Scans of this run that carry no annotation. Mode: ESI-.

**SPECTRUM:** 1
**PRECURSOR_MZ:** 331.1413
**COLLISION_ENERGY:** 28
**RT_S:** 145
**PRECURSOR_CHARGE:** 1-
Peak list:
57.0349 ... 49; 59.0140 ... 75; 87.0086 ... 74; 99.0458 ... 100; 112.9858 ... 78;
125.9948 ... 51; 127.8734 ... 50; 136.1448 ... 47; 148.9496 ... 51; 157.8761 ... 47;
202.9471 ... 49; 300.9489 ... 70; 300.9798 ... 53; 331.1376 ... 81

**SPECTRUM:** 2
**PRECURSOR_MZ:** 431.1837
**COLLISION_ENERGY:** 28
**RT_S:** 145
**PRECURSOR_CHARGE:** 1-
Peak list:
59.0140 ... 54; 61.9883 ... 82; 87.0091 ... 80; 97.0666 ... 50; 112.9858 ... 100;
158.9790 ... 37; 218.0127 ... 60; 385.1826 ... 41; 431.1835 ... 96

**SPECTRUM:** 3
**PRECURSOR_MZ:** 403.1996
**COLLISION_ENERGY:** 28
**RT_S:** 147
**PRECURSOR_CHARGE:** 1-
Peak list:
57.0348 ... 84; 59.0141 ... 59; 61.9883 ... 73; 68.9951 ... 42; 87.0087 ... 65;
97.0662 ... 52; 112.9858 ... 100; 160.9850 ... 43; 163.1672 ... 40; 217.8195 ... 92;
300.9839 ... 53; 403.2007 ... 91

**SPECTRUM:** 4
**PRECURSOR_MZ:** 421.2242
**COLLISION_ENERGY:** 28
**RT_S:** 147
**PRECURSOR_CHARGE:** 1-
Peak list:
61.9880 ... 100; 68.9951 ... 45; 112.9858 ... 96; 120.9498 ... 32; 135.9445 ... 34;
158.9779 ... 59; 217.7505 ... 57; 249.8973 ... 31; 300.9614 ... 37

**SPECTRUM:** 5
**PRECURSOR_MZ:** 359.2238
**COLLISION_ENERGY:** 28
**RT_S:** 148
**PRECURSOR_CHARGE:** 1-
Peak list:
57.0346 ... 19; 59.0140 ... 33; 68.9948 ... 11; 87.0085 ... 15; 89.0756 ... 9;
92.0848 ... 9; 100.9339 ... 15; 112.9858 ... 27; 114.9568 ... 10; 247.9372 ... 10;
300.9620 ... 22; 313.1668 ... 17; 341.2113 ... 23; 359.2207 ... 100

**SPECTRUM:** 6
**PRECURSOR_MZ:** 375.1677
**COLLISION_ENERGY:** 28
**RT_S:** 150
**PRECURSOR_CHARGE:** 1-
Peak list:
87.0089 ... 100; 95.0502 ... 33; 99.0461 ... 58; 120.9937 ... 41; 143.0715 ... 42;
161.0371 ... 35; 217.2624 ... 37; 241.8433 ... 38; 300.9812 ... 46; 329.1608 ... 80

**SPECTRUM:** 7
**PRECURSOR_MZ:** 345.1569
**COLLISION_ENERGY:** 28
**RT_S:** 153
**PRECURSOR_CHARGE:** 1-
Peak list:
57.0348 ... 32; 57.9818 ... 19; 68.9944 ... 27; 71.0311 ... 21; 73.0286 ... 23;
87.0089 ... 31; 99.0456 ... 34; 99.9264 ... 25; 112.9859 ... 35; 113.0614 ... 25;
115.0410 ... 24; 116.9293 ... 30; 345.1576 ... 100

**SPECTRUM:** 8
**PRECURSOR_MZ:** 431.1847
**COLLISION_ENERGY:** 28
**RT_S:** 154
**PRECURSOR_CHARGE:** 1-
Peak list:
57.0348 ... 44; 59.0142 ... 24; 61.9882 ... 72; 68.9948 ... 28; 87.0089 ... 53;
97.0662 ... 29; 99.9256 ... 25; 112.9859 ... 69; 214.8192 ... 61; 214.8403 ... 28;
300.9579 ... 48; 355.1649 ... 33; 385.1843 ... 30; 431.1832 ... 100

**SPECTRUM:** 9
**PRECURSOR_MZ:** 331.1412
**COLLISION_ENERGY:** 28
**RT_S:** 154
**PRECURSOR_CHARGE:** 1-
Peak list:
59.0142 ... 75; 87.0087 ... 70; 99.0453 ... 88; 112.9861 ... 100; 114.9905 ... 33;
120.9097 ... 35; 157.1962 ... 39

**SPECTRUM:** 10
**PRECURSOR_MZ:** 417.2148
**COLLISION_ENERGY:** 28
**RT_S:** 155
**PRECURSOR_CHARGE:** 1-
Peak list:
57.0349 ... 59; 59.0143 ... 56; 61.9882 ... 50; 87.0090 ... 61; 97.0660 ... 42;
99.0454 ... 49; 101.0606 ... 47; 112.9860 ... 84; 113.0625 ... 39; 141.9078 ... 48;
172.8735 ... 51; 215.8958 ... 100; 339.1806 ... 78

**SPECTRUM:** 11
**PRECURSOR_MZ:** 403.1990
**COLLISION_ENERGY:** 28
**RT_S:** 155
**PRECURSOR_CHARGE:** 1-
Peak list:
57.0348 ... 59; 61.9882 ... 61; 68.9944 ... 43; 75.9807 ... 26; 87.0090 ... 50;
97.0662 ... 34; 112.9858 ... 100; 215.8477 ... 38; 215.8696 ... 59; 357.1927 ... 34;
403.2005 ... 50

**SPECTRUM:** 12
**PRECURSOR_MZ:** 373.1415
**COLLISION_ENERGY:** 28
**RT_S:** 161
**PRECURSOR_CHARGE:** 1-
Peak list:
59.0141 ... 51; 61.9883 ... 31; 68.9951 ... 28; 80.9746 ... 35; 87.0089 ... 32;
93.0196 ... 31; 100.9339 ... 50; 112.9861 ... 100; 116.9297 ... 40; 118.8991 ... 31;
131.9664 ... 30; 214.8741 ... 96; 332.7331 ... 33; 373.1433 ... 56

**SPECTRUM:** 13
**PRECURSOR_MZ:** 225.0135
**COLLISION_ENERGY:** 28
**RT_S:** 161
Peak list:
68.9949 ... 32; 112.9860 ... 100; 181.1236 ... 5; 181.1605 ... 12; 217.2716 ... 6

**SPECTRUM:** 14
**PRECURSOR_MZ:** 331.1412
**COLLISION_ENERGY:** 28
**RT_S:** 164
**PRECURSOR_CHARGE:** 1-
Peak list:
59.0141 ... 87; 76.9003 ... 36; 87.0089 ... 67; 94.9817 ... 32; 99.0453 ... 100;
100.9339 ... 34; 112.9860 ... 98; 113.0616 ... 38; 133.8506 ... 38; 137.0625 ... 42;
224.8410 ... 36; 231.0100 ... 39; 303.2398 ... 33; 331.1389 ... 52

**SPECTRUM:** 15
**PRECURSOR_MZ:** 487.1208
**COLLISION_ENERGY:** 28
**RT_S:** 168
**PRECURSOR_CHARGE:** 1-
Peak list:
53.0319 ... 17; 61.9883 ... 31; 68.9948 ... 46; 87.0088 ... 22; 98.0777 ... 21;
100.9338 ... 70; 112.9862 ... 100; 115.9210 ... 39; 158.9760 ... 58; 217.2664 ... 32;
252.9014 ... 21; 300.9608 ... 24

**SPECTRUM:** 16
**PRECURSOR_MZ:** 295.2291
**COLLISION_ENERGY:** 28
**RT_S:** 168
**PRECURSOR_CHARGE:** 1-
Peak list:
52.9128 ... 3; 87.0080 ... 4; 100.9337 ... 5; 130.9838 ... 9; 137.0592 ... 3;
142.0738 ... 3; 158.9785 ... 45; 159.9805 ... 3; 217.0585 ... 3; 217.0786 ... 5;
226.9653 ... 6; 251.2397 ... 4; 277.2168 ... 7; 295.2282 ... 100

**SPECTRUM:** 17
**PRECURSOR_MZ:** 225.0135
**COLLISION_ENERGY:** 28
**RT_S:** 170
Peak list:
68.9949 ... 31; 112.9860 ... 100; 181.1605 ... 4; 207.1036 ... 5; 217.2690 ... 4

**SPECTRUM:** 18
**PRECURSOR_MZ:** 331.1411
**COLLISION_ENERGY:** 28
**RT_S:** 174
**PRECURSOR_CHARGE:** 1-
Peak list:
57.0347 ... 43; 59.0141 ... 78; 68.9948 ... 43; 73.0289 ... 34; 87.0088 ... 83;
97.0666 ... 33; 99.0452 ... 45; 112.9863 ... 66; 206.8751 ... 36; 212.8890 ... 92;
212.9135 ... 58; 267.1235 ... 35; 300.9561 ... 100; 331.1384 ... 45

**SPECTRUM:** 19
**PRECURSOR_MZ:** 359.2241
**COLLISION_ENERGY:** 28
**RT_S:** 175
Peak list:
57.0347 ... 50; 59.0140 ... 77; 87.0089 ... 76; 112.9859 ... 100; 113.0613 ... 30;
115.9211 ... 38; 176.8822 ... 28; 217.2593 ... 32; 297.2200 ... 31; 313.1667 ... 66;
314.2699 ... 35; 341.2137 ... 31; 359.2192 ... 81

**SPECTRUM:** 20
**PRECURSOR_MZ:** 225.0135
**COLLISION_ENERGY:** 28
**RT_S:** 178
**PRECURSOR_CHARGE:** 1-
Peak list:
68.9949 ... 30; 112.9860 ... 100; 137.0973 ... 5; 207.1025 ... 4

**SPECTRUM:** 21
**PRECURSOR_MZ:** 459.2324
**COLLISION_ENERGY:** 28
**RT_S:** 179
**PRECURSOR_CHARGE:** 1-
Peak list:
61.9880 ... 3; 68.9949 ... 4; 78.9589 ... 3; 87.0087 ... 3; 99.9259 ... 2;
100.9337 ... 3; 112.9859 ... 12; 191.1082 ... 13; 224.0501 ... 3; 459.2311 ... 100

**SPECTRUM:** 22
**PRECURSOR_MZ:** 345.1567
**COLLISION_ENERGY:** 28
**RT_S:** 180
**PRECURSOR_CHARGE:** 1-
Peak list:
87.0087 ... 61; 99.0448 ... 33; 112.9852 ... 49; 125.1152 ... 19; 158.8757 ... 20;
280.9793 ... 37; 299.1477 ... 23; 341.2175 ... 22; 345.1562 ... 100

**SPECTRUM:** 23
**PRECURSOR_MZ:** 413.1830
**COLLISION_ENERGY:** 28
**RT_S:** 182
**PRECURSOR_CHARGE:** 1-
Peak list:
57.0348 ... 47; 59.0142 ... 36; 68.9949 ... 35; 87.0088 ... 52; 99.0455 ... 32;
99.9260 ... 53; 100.9342 ... 43; 112.9861 ... 100; 116.9293 ... 40; 215.0848 ... 37;
215.1049 ... 72; 300.9684 ... 60; 321.8692 ... 36; 355.2832 ... 43

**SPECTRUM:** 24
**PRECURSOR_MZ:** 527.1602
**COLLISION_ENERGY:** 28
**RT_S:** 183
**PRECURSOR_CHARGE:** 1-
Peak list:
51.9786 ... 13; 59.0140 ... 15; 68.9949 ... 23; 100.9339 ... 100; 112.9858 ... 59;
115.9210 ... 47; 158.9754 ... 81; 300.9471 ... 23; 300.9821 ... 17; 393.9758 ... 14

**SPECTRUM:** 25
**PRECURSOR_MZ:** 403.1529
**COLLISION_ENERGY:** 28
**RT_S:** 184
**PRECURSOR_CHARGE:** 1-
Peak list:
57.0345 ... 53; 59.9059 ... 39; 87.0085 ... 77; 97.0663 ... 59; 99.9258 ... 79;
112.9859 ... 100; 113.0609 ... 79; 228.9023 ... 44; 300.9554 ... 85; 403.1482 ... 64

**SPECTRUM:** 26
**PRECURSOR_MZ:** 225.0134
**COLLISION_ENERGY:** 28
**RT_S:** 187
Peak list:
68.9949 ... 30; 112.9860 ... 100

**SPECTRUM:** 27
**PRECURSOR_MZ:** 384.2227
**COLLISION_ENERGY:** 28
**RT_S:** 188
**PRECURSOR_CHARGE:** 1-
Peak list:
59.0141 ... 1; 67.9229 ... 1; 79.9569 ... 4; 99.9260 ... 3; 106.9808 ... 2;
112.9857 ... 6; 215.9359 ... 2; 215.9563 ... 2; 300.9594 ... 2; 384.2224 ... 100

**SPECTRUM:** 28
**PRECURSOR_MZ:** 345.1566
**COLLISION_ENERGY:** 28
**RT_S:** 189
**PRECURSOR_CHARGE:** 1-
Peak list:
57.0348 ... 21; 68.9952 ... 17; 78.9466 ... 17; 87.0089 ... 39; 99.0453 ... 20;
116.9289 ... 26; 191.1022 ... 19; 218.0102 ... 20; 280.9827 ... 21; 345.1561 ... 100

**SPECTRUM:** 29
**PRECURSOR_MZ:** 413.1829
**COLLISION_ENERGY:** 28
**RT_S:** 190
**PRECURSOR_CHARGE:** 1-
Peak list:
59.0139 ... 59; 68.9948 ... 41; 73.0288 ... 39; 87.0087 ... 47; 99.9255 ... 42;
111.0816 ... 60; 112.9856 ... 100; 183.9605 ... 29; 300.9547 ... 51; 321.2034 ... 30;
404.7469 ... 32

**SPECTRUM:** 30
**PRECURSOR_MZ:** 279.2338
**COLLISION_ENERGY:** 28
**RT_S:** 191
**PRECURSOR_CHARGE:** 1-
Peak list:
279.1257 ... 2; 279.1608 ... 2; 279.2009 ... 3; 279.2332 ... 100

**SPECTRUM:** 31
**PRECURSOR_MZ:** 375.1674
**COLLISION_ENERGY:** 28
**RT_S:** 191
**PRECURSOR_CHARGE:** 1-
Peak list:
50.9639 ... 35; 57.0347 ... 50; 87.0087 ... 79; 112.9859 ... 45; 115.9209 ... 40;
143.0720 ... 70; 228.2387 ... 45; 300.9479 ... 63; 329.1589 ... 100; 375.1707 ... 99

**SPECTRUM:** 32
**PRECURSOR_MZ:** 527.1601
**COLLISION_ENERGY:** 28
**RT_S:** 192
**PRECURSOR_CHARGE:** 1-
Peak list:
59.0140 ... 40; 61.9885 ... 23; 68.9951 ... 41; 100.9339 ... 75; 112.9860 ... 100;
115.9213 ... 47; 158.9759 ... 75; 159.9745 ... 20; 265.2199 ... 22; 300.9758 ... 61

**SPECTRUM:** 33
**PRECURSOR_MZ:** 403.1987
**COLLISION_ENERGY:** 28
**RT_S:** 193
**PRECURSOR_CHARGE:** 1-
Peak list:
57.0348 ... 49; 68.9948 ... 51; 87.0086 ... 59; 112.9857 ... 100; 114.0681 ... 32;
245.1471 ... 31; 257.8041 ... 32; 386.4215 ... 32; 400.9583 ... 36; 403.1970 ... 43

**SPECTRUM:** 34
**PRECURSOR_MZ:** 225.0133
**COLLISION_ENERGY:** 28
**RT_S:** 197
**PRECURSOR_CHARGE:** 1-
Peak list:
68.9949 ... 32; 112.9860 ... 100; 137.0979 ... 4; 163.1136 ... 4; 181.1243 ... 5;
207.1031 ... 5; 216.9377 ... 4

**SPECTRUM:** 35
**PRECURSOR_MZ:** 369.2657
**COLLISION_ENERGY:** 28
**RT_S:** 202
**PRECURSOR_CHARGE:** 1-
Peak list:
57.0347 ... 39; 59.0140 ... 33; 71.8933 ... 30; 87.0087 ... 100; 112.9860 ... 75;
235.0690 ... 30; 300.9557 ... 76; 311.2218 ... 62; 323.2592 ... 57; 351.2942 ... 47

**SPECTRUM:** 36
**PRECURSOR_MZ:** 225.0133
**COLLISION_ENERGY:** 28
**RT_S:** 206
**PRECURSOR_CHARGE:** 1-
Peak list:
68.9949 ... 32; 112.9860 ... 100; 137.0967 ... 5; 163.1127 ... 4; 181.1230 ... 5;
207.1025 ... 5; 214.8203 ... 7

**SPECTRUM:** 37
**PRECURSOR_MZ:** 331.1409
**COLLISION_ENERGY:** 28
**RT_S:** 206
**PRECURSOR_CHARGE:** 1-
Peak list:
59.0142 ... 69; 87.0087 ... 81; 97.0661 ... 41; 99.0455 ... 72; 112.9861 ... 40;
215.1351 ... 100; 267.1222 ... 35; 285.1371 ... 34; 300.9686 ... 58; 331.1398 ... 49

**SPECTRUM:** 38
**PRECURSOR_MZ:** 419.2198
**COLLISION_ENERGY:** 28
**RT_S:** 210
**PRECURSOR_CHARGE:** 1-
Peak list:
50.0558 ... 42; 57.0350 ... 72; 61.9885 ... 67; 82.0414 ... 50; 87.0091 ... 52;
97.0664 ... 66; 99.0453 ... 62; 100.9342 ... 51; 110.1460 ... 45; 215.0881 ... 85;
300.9691 ... 92; 342.7692 ... 51; 373.1858 ... 100; 410.9472 ... 51

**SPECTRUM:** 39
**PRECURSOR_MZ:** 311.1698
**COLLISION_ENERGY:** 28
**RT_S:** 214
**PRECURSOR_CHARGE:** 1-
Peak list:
59.0139 ... 2; 73.0290 ... 2; 158.9774 ... 2; 174.9562 ... 4; 179.9528 ... 1;
183.0120 ... 4; 223.2076 ... 1; 267.2309 ... 2; 293.2129 ... 9; 300.9482 ... 2;
300.9820 ... 2; 311.1692 ... 100

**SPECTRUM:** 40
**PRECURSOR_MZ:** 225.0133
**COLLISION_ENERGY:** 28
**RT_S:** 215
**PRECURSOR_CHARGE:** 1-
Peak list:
68.9950 ... 27; 112.9860 ... 100; 137.0972 ... 4; 181.1241 ... 6; 207.1027 ... 5;
214.8379 ... 4

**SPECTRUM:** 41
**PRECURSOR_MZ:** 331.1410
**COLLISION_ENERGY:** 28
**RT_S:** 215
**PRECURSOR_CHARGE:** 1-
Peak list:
57.0348 ... 58; 59.0141 ... 95; 73.0290 ... 42; 86.9019 ... 31; 87.0088 ... 73;
95.0505 ... 33; 99.0455 ... 45; 112.9860 ... 100; 238.2579 ... 32; 278.0092 ... 33;
313.2178 ... 41; 331.1384 ... 62

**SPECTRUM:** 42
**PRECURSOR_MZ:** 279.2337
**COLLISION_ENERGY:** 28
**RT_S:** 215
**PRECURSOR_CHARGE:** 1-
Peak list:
96.9604 ... 2; 279.2333 ... 100

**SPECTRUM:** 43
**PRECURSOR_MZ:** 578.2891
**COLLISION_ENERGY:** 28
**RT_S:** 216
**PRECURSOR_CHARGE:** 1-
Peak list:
59.0141 ... 4; 61.9882 ... 16; 78.9587 ... 8; 100.9334 ... 4; 101.0245 ... 5;
112.9856 ... 5; 152.9962 ... 100; 213.9030 ... 13; 250.0478 ... 11; 283.2432 ... 10;
300.9779 ... 5; 327.2327 ... 20; 578.2886 ... 81

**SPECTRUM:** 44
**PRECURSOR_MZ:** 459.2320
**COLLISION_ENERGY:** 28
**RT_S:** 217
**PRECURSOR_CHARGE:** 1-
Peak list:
51.0263 ... 3; 61.9880 ... 2; 68.9947 ... 3; 87.0086 ... 2; 93.9231 ... 1;
100.9338 ... 2; 112.9859 ... 6; 191.1083 ... 7; 215.9133 ... 3; 253.0642 ... 6;
459.2317 ... 100

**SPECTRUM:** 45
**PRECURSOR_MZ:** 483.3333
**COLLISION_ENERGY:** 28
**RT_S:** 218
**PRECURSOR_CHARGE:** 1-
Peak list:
57.0349 ... 49; 59.0141 ... 80; 61.9882 ... 54; 62.9369 ... 28; 68.9946 ... 39;
87.0088 ... 40; 99.0457 ... 29; 99.9262 ... 67; 112.9859 ... 100; 116.9287 ... 69;
226.2838 ... 32; 240.8157 ... 36

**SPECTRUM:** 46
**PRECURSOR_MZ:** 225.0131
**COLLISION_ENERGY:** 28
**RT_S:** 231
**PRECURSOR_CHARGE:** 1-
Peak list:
68.9949 ... 26; 87.0088 ... 5; 112.9860 ... 100; 137.0973 ... 7; 181.1237 ... 4;
207.1024 ... 5; 213.9694 ... 10

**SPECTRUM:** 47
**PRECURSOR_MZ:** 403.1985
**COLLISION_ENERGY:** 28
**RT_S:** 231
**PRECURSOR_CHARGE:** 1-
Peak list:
61.9882 ... 49; 87.0084 ... 60; 97.0661 ... 58; 112.9858 ... 100; 113.0615 ... 55;
120.9098 ... 31; 205.8668 ... 36; 357.1925 ... 47; 365.8685 ... 33; 403.1973 ... 79

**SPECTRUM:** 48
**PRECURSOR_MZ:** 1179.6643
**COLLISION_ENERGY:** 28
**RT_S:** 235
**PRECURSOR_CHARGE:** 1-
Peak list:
229.1960 ... 5; 242.0804 ... 7; 283.2435 ... 25; 300.9634 ... 6; 327.2339 ... 50;
552.3105 ... 100; 553.3217 ... 8; 612.3312 ... 72; 613.3372 ... 9

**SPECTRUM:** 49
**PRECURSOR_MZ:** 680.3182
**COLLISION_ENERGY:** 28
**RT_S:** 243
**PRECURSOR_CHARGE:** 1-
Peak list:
61.9884 ... 24; 68.9947 ... 13; 83.9628 ... 6; 86.8863 ... 5; 92.8677 ... 4;
99.0455 ... 6; 100.9338 ... 6; 112.9860 ... 100; 115.9208 ... 5; 158.9762 ... 8;
170.1490 ... 5; 300.9582 ... 28; 342.3241 ... 4

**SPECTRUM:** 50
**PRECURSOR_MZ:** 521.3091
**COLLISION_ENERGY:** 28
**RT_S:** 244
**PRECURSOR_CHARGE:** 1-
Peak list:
57.0348 ... 100; 57.9506 ... 50; 61.9882 ... 94; 87.0090 ... 51; 112.9860 ... 62;
300.9710 ... 57

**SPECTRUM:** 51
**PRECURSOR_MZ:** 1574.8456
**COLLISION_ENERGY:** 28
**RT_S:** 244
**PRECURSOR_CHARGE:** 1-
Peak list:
160.4115 ... 6; 283.2424 ... 17; 298.7226 ... 7; 300.9662 ... 27; 304.7719 ... 7;
327.2332 ... 28; 372.8276 ... 7; 407.7575 ... 7; 443.0997 ... 7; 524.2784 ... 100;
635.0540 ... 7

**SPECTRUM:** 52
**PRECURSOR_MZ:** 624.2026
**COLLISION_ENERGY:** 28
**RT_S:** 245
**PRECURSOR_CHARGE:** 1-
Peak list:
61.9883 ... 26; 68.9948 ... 12; 78.9587 ... 53; 100.9339 ... 13; 112.9857 ... 28;
141.9605 ... 11; 152.9961 ... 73; 164.9053 ... 14; 179.8922 ... 22; 196.8947 ... 23;
235.9188 ... 11; 279.9673 ... 22; 606.1918 ... 28; 624.2039 ... 100

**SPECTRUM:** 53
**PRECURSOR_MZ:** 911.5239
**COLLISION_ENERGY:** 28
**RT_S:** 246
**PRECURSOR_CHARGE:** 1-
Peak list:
100.9346 ... 4; 158.9763 ... 5; 386.2377 ... 100; 387.2409 ... 9

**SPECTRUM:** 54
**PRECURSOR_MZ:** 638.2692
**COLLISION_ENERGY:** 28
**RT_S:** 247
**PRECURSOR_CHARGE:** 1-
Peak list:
61.9881 ... 32; 68.9947 ... 28; 78.9587 ... 48; 112.9862 ... 63; 196.0377 ... 65;
207.9875 ... 20; 264.0137 ... 21; 279.2321 ... 28; 283.2439 ... 17; 327.2316 ... 20;
431.1829 ... 27; 524.2809 ... 67; 592.2532 ... 100; 593.2614 ... 25

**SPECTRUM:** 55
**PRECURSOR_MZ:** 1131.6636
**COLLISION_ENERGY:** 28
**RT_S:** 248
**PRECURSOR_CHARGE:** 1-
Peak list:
242.0808 ... 6; 259.2437 ... 9; 303.2336 ... 100; 304.2353 ... 8; 528.3101 ... 69;
529.3137 ... 7; 588.3312 ... 54; 589.3400 ... 6

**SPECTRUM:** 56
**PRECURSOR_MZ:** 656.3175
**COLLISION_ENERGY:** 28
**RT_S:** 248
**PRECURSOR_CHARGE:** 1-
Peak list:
68.9949 ... 14; 112.9860 ... 100

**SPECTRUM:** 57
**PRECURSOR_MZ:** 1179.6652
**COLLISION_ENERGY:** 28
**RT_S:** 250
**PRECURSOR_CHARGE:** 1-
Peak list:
213.7563 ... 10; 224.0693 ... 16; 242.0804 ... 4; 283.2430 ... 18; 300.9621 ... 7;
327.2327 ... 32; 552.3104 ... 100; 553.3159 ... 13; 612.3310 ... 56; 613.3363 ... 6

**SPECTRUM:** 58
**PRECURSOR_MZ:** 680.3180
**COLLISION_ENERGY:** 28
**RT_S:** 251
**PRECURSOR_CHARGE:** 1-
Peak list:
68.9949 ... 12; 112.9860 ... 100; 213.1843 ... 7

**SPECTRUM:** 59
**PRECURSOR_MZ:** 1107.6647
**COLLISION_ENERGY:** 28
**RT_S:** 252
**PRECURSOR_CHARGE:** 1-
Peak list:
242.0793 ... 7; 259.2416 ... 6; 279.2335 ... 100; 280.2354 ... 6; 303.2337 ... 67;
304.2361 ... 5; 504.3108 ... 44; 528.3102 ... 52; 529.3125 ... 5; 564.3312 ... 43;
588.3310 ... 42; 589.3368 ... 4

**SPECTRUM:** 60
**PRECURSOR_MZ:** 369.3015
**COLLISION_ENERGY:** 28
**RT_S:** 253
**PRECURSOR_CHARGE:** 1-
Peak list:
57.0347 ... 11; 59.0141 ... 11; 182.1924 ... 4; 300.9666 ... 4; 311.2601 ... 89;
312.2646 ... 4; 351.2499 ... 5; 351.2922 ... 52; 369.3056 ... 100

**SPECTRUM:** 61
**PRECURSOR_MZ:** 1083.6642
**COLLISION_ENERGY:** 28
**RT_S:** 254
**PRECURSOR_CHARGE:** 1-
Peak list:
279.2334 ... 100; 280.2372 ... 6; 504.3105 ... 40; 564.3311 ... 38

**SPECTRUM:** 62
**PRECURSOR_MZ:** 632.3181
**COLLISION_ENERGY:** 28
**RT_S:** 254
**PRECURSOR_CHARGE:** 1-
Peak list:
68.9949 ... 11; 112.9860 ... 100

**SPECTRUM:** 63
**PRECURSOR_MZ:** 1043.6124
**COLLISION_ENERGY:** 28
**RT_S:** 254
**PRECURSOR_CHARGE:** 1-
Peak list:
78.9587 ... 5; 196.0383 ... 11; 214.0490 ... 4; 283.2436 ... 14; 327.2338 ... 24;
524.2790 ... 100; 525.2824 ... 11

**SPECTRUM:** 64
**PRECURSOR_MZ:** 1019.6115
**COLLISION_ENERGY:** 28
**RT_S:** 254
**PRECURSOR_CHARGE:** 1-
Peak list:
214.0491 ... 6; 259.2435 ... 8; 303.2338 ... 89; 304.2370 ... 8; 500.2793 ... 100;
501.2829 ... 11

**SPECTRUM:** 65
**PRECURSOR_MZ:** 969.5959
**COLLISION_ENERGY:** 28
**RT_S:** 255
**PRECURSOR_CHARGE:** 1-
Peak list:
196.0384 ... 8; 253.2176 ... 100; 254.2212 ... 5; 450.2632 ... 82; 451.2659 ... 5

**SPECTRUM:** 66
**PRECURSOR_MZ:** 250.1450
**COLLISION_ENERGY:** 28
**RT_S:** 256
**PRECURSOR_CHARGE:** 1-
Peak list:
250.0674 ... 1; 250.1452 ... 100; 250.2051 ... 1

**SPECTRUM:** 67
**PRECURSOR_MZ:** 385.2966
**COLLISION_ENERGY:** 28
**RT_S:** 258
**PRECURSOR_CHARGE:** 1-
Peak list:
57.0350 ... 18; 59.0142 ... 18; 73.0290 ... 6; 85.0292 ... 7; 87.0090 ... 10;
94.1288 ... 5; 112.9863 ... 14; 216.1840 ... 7; 216.2028 ... 6; 255.1970 ... 22;
297.2447 ... 81; 311.2613 ... 9; 367.2853 ... 15; 385.3001 ... 100

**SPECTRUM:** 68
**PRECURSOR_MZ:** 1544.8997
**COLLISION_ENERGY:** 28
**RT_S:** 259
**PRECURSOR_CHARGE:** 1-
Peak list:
115.3747 ... 20; 217.2907 ... 26; 303.2329 ... 86; 303.9551 ... 22; 500.2799 ... 84;
524.2813 ... 100

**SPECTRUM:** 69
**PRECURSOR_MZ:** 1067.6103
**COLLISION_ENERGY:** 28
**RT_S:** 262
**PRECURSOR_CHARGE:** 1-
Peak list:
196.0380 ... 12; 214.0484 ... 5; 283.2426 ... 11; 327.2339 ... 21; 524.2789 ... 100;
525.2860 ... 8

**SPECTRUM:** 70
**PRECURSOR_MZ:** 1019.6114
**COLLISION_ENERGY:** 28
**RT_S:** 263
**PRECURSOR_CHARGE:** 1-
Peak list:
279.2333 ... 100; 280.2370 ... 6; 476.2787 ... 56; 477.2812 ... 5

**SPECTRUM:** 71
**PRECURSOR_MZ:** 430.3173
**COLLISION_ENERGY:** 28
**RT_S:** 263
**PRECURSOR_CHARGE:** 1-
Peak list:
52.9430 ... 10; 87.0091 ... 19; 94.1254 ... 15; 108.9868 ... 15; 112.9855 ... 25;
132.8577 ... 13; 213.0563 ... 24; 213.0800 ... 27; 253.2176 ... 100; 300.9581 ... 32

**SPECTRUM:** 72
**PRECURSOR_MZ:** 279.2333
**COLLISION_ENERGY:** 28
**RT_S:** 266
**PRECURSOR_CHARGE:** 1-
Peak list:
214.6371 ... 1; 279.2334 ... 100

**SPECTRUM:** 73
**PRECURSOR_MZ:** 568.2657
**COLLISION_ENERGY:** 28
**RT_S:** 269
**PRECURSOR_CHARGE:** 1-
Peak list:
59.0140 ... 11; 61.9880 ... 10; 78.9584 ... 12; 112.9858 ... 11; 140.0117 ... 7;
196.0381 ... 31; 259.2438 ... 9; 280.2365 ... 7; 281.2390 ... 9; 300.9775 ... 11;
303.2338 ... 100; 500.2794 ... 96; 501.2820 ... 7; 568.2625 ... 25

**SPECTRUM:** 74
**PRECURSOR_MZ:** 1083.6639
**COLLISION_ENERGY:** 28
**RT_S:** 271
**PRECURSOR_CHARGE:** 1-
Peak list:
224.0696 ... 10; 279.2334 ... 100; 280.2367 ... 6; 504.3106 ... 65; 505.3164 ... 5;
564.3311 ... 44; 565.3314 ... 4

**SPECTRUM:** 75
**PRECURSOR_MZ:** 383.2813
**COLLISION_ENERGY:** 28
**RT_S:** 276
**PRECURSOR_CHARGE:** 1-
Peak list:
51.0456 ... 28; 87.0088 ... 39; 112.9863 ... 59; 145.0988 ... 49; 297.2416 ... 38;
300.9772 ... 77; 309.2443 ... 72; 321.2776 ... 46; 337.7790 ... 31; 339.2883 ... 72;
347.2579 ... 100; 365.3094 ... 79

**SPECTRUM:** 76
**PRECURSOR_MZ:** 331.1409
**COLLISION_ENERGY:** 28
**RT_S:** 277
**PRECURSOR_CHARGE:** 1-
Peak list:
57.0348 ... 37; 59.0142 ... 63; 87.0088 ... 100; 99.0451 ... 44; 112.9856 ... 57;
113.0619 ... 38; 187.0619 ... 29; 267.1249 ... 37; 285.1345 ... 50; 319.9896 ... 32;
331.1388 ... 73

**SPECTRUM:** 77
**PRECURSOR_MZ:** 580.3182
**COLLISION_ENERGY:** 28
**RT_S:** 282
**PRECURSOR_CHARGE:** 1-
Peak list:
61.9884 ... 7; 112.9859 ... 7; 213.1516 ... 8; 213.1765 ... 5; 242.0806 ... 4;
300.9648 ... 9; 305.2495 ... 100; 306.2527 ... 6; 530.3278 ... 50; 531.3278 ... 6;
580.3127 ... 4

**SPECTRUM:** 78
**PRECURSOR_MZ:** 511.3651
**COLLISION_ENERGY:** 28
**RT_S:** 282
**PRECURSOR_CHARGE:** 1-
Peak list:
57.0346 ... 15; 59.0139 ... 33; 68.9948 ... 16; 73.0290 ... 16; 97.0659 ... 13;
109.0675 ... 17; 112.9858 ... 36; 127.0765 ... 14; 143.0712 ... 14; 331.3299 ... 13;
339.2899 ... 15; 431.1606 ... 13; 453.3593 ... 18; 511.3703 ... 100

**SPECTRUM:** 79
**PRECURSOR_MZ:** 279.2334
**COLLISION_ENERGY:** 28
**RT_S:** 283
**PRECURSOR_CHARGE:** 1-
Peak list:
215.0468 ... 2; 279.2334 ... 100

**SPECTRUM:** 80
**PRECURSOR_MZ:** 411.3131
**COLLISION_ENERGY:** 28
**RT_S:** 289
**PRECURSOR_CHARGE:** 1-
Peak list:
59.0141 ... 70; 87.0090 ... 70; 94.1235 ... 37; 112.9858 ... 60; 331.3268 ... 33;
349.3124 ... 77; 365.3044 ... 100; 375.2882 ... 44; 393.2989 ... 80

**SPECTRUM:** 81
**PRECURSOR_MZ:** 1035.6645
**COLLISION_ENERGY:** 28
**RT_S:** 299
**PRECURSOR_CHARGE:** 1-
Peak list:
255.2332 ... 100; 256.2364 ... 5; 480.3098 ... 43; 540.3311 ... 41

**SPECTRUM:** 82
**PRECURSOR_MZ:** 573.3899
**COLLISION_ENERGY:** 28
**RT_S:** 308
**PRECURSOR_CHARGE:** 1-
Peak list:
288.2932 ... 100; 289.2959 ... 6; 513.3696 ... 38; 573.3926 ... 6

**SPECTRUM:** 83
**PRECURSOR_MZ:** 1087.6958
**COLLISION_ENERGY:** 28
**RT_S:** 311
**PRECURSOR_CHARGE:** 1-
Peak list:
212.9418 ... 5; 281.2491 ... 100; 282.2517 ... 6; 506.3253 ... 36; 566.3462 ... 32;
567.3520 ... 4

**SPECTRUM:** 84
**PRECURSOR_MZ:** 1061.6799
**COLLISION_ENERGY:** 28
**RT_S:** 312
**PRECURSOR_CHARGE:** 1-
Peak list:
224.0695 ... 7; 242.0798 ... 4; 255.2332 ... 66; 281.2490 ... 100; 282.2521 ... 6;
480.3099 ... 40; 506.3257 ... 36; 540.3320 ... 28; 566.3468 ... 33

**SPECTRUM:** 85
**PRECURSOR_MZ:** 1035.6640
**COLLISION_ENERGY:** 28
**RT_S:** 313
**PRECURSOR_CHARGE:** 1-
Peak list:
224.0696 ... 10; 255.2332 ... 100; 256.2365 ... 6; 480.3099 ... 69; 481.3150 ... 5;
540.3315 ... 49; 541.3346 ... 5

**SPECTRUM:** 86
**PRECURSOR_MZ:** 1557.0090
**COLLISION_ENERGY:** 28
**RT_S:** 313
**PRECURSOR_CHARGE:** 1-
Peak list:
224.0700 ... 9; 255.2331 ... 100; 281.2490 ... 74; 480.3099 ... 64; 481.3121 ... 4;
506.3254 ... 26; 540.3313 ... 53; 566.3464 ... 34

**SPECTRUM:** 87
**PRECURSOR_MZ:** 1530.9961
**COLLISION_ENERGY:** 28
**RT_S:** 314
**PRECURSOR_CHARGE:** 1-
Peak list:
224.0694 ... 8; 255.2332 ... 100; 480.3099 ... 67; 540.3314 ... 55

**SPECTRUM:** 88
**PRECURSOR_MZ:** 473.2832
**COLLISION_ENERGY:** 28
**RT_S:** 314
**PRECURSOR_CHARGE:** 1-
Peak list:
205.1597 ... 1; 457.2507 ... 1; 458.2601 ... 1; 473.2832 ... 100

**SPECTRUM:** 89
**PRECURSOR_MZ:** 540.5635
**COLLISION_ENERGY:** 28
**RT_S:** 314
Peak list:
224.0697 ... 10; 255.2334 ... 100; 256.2367 ... 11; 480.3103 ... 65; 481.3147 ... 9

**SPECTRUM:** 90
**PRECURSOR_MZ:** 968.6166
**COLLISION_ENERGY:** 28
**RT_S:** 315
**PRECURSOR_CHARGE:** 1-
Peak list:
473.2832 ... 100; 474.2862 ... 10

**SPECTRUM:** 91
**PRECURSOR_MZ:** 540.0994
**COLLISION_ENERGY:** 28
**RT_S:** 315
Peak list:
224.0699 ... 9; 255.2333 ... 100; 480.3102 ... 64

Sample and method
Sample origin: Mus musculus
Mass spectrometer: Thermo Q Exactive HF hybrid Orbitrap
Preparation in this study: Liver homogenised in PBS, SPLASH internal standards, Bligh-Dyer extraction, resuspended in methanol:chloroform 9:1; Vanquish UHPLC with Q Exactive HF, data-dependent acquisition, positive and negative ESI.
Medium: standard chow diet
Material: liver
Study: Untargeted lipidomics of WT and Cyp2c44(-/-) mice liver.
